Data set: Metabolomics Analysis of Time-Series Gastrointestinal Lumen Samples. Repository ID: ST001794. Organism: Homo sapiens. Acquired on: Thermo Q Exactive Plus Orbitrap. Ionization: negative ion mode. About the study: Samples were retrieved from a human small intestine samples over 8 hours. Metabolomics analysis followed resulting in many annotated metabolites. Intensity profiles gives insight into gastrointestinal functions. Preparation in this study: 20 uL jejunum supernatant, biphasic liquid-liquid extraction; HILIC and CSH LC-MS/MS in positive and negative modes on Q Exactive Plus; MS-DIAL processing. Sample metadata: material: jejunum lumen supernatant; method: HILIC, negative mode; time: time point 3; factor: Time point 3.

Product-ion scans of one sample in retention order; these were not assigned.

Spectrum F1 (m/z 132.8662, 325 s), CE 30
132.8662	100
124.1594	1
86.1058	1
58.0258	1

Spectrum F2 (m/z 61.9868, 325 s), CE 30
61.9868	100

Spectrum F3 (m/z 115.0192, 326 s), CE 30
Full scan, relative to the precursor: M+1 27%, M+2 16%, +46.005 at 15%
115.0194	100
108.2481	11
97.1359	10
56.5210	11

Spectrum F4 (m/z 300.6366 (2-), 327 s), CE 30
300.6363	100
285.6133	4
197.0263	8
196.7115	1
193.4143	1
154.9989	1
131.4281	1
113.7161	1
100.1697	1
96.9585	4

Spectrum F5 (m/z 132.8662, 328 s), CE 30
132.8662	100

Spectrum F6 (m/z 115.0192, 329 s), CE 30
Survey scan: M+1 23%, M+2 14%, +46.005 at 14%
115.0195	100
64.8592	14
57.9569	15
55.8135	15
54.7002	14

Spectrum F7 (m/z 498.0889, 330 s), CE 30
498.5089	1
498.4611	1
498.4238	1
498.2875	100
498.1146	1

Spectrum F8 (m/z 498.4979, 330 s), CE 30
498.5107	1
498.4609	1
498.2876	100
498.1135	1

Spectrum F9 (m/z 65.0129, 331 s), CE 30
65.0129	100

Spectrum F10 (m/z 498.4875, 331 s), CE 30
498.5099	1
498.4608	1
498.2875	100
498.1139	1

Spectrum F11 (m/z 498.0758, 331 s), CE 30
498.5087	1
498.4613	1
498.2874	100
498.1142	1

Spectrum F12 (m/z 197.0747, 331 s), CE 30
191.1714	93
102.9470	85
96.2193	83
96.2123	83
63.6013	83
61.0187	100
